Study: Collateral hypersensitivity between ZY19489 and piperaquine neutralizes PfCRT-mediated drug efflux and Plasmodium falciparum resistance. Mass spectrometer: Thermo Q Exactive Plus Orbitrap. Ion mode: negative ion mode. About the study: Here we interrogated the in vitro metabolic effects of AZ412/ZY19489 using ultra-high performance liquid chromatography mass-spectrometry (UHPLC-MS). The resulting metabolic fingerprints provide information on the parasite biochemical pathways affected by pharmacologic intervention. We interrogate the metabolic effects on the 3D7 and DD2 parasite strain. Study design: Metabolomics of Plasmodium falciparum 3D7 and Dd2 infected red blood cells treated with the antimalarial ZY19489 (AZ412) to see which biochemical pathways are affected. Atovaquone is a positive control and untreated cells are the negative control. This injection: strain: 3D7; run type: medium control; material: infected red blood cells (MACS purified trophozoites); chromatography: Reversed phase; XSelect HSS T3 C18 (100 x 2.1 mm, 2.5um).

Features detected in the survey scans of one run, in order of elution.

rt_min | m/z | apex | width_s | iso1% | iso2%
20.68 | 460.249 | 6.4e4 | 15 | - | -
20.68 | 402.307 | 6.2e4 | 24 | - | -
20.68 | 316.251 | 5.6e4 | 32 | - | -
20.69 | 523.377 | 4.0e5 | 6 | - | -
20.69 | 309.175 | 2.4e5 | 5 | - | -
20.69 | 440.315 | 1.3e5 | 5 | - | -
20.69 | 333.256 | 7.3e4 | 21 | - | -
20.70 | 452.388 | 2.1e5 | 11 | 30 | -
20.70 | 370.261 | 1.1e5 | 8 | - | -
20.70 | 476.292 | 1.0e5 | 4 | - | -
20.70 | 493.366 | 1.0e5 | 11 | - | -
20.70 | 438.288 | 8.6e4 | 9 | - | -
20.70 | 422.312 | 7.3e4 | 13 | - | -
20.70 | 297.245 | 6.4e4 | 6 | - | -
20.71 | 385.345 | 5.2e5 | 5 | 22 | -
20.71 | 403.239 | 2.6e5 | 10 | 24 | 31
20.71 | 447.363 | 1.1e5 | 5 | - | -
20.71 | 475.296 | 7.7e4 | 67 | - | -
20.71 | 428.343 | 6.1e4 | 8 | - | -
20.72 | 348.256 | 2.8e5 | 8 | 22 | -
20.72 | 328.251 | 2.7e5 | 7 | 19 | -
20.72 | 485.281 | 2.1e5 | 5 | 27 | 25
20.72 | 252.161 | 1.7e5 | 6 | - | -
20.72 | 331.242 | 7.6e4 | 9 | - | -
20.73 | 449.304 | 3.6e5 | 6 | - | -
20.73 | 464.303 | 2.7e5 | 6 | 25 | -
20.73 | 450.288 | 9.8e4 | 9 | - | -
20.73 | 413.268 | 6.4e4 | 15 | - | -
20.74 | 279.165 | 2.7e5 | 5 | - | -
20.74 | 440.259 | 1.9e5 | 6 | 26 | 34
20.74 | 363.267 | 1.6e5 | 7 | - | -
20.75 | 357.277 | 4.3e5 | 9 | 24 | -
20.75 | 388.228 | 1.4e5 | 6 | - | -
20.75 | 394.275 | 1.2e5 | 10 | - | -
20.76 | 284.224 | 5.7e5 | 5 | - | -
20.76 | 484.414 | 5.1e5 | 7 | 28 | -
20.76 | 414.335 | 4.4e5 | 6 | 26 | -
20.76 | 390.291 | 3.1e5 | 5 | - | -
20.76 | 415.356 | 2.8e5 | 7 | 25 | -
20.76 | 264.198 | 2.4e5 | 12 | 16 | -
20.76 | 362.248 | 2.1e5 | 5 | 23 | 34
20.76 | 460.369 | 1.4e5 | 7 | - | -
20.76 | 433.358 | 1.2e5 | 17 | - | -
20.76 | 354.314 | 1.2e5 | 5 | - | -
20.77 | 430.283 | 1.8e5 | 6 | 32 | -
20.77 | 390.267 | 1.2e5 | 7 | - | -
20.77 | 392.288 | 9.5e4 | 5 | - | -
20.77 | 406.239 | 7.6e4 | 11 | - | -
20.77 | 391.311 | 6.7e4 | 6 | - | -
20.77 | 374.248 | 6.4e4 | 20 | - | -
20.77 | 377.267 | 5.9e4 | 4 | - | -
20.77 | 477.312 | 5.8e4 | 11 | - | -
20.77 | 426.244 | 5.7e4 | 8 | - | -
20.78 | 467.387 | 1.1e5 | 8 | 31 | -
20.79 | 311.170 | 5.8e5 | 8 | 17 | -
20.79 | 373.272 | 3.1e5 | 12 | 18 | -
20.79 | 325.287 | 1.9e5 | 5 | - | -
20.79 | 531.457 | 1.4e5 | 9 | 32 | -
20.79 | 547.359 | 1.4e5 | 8 | - | -
20.79 | 509.434 | 7.8e4 | 12 | - | -
20.79 | 546.363 | 5.7e4 | 7 | - | -
20.80 | 414.288 | 1.2e5 | 20 | - | -
20.80 | 307.240 | 6.7e4 | 7 | - | -
20.81 | 419.293 | 3.0e5 | 14 | 22 | -
20.81 | 357.241 | 2.7e5 | 5 | 17 | -
20.81 | 267.234 | 7.6e4 | 12 | - | -
20.81 | 355.270 | 6.8e4 | 10 | - | -
20.82 | 475.394 | 6.9e4 | 9 | - | -
20.83 | 379.262 | 1.7e5 | 7 | 23 | -
20.83 | 439.283 | 1.3e5 | 6 | - | -
20.83 | 376.251 | 5.6e4 | 22 | - | -
20.84 | 477.318 | 4.6e5 | 5 | 22 | -
20.84 | 258.208 | 2.4e5 | 5 | 16 | -
20.84 | 476.321 | 2.2e5 | 5 | - | -
20.84 | 353.202 | 1.5e5 | 5 | - | -
20.84 | 432.315 | 1.4e5 | 5 | - | -
20.84 | 309.220 | 1.2e5 | 5 | - | -
20.84 | 398.312 | 1.0e5 | 14 | - | -
20.84 | 251.250 | 7.0e4 | 4 | - | -
20.84 | 345.197 | 6.9e4 | 6 | - | -
20.85 | 466.367 | 1.5e5 | 6 | 31 | -
20.85 | 467.281 | 8.5e4 | 5 | - | -
20.86 | 373.264 | 2.4e5 | 11 | 21 | 33
20.86 | 421.382 | 2.1e5 | 15 | 29 | -
20.86 | 430.330 | 1.9e5 | 11 | - | -
20.86 | 451.356 | 1.7e5 | 17 | 25 | -
20.86 | 293.188 | 1.3e5 | 5 | - | -
20.86 | 428.351 | 6.0e4 | 21 | - | -
20.87 | 334.240 | 5.8e5 | 5 | 20 | -
20.87 | 439.319 | 4.4e5 | 16 | 25 | -
20.87 | 383.293 | 2.7e5 | 24 | 23 | -
20.87 | 459.301 | 2.4e5 | 15 | 26 | 25
20.87 | 431.306 | 1.8e5 | 8 | - | -
20.87 | 480.455 | 1.4e5 | 13 | - | -
20.87 | 379.298 | 1.2e5 | 20 | - | -
20.87 | 447.309 | 1.1e5 | 11 | - | -
20.87 | 411.361 | 1.0e5 | 18 | - | -
20.87 | 470.361 | 8.7e4 | 13 | - | -
20.87 | 359.249 | 7.0e4 | 13 | - | -
20.87 | 471.301 | 6.3e4 | 16 | - | -
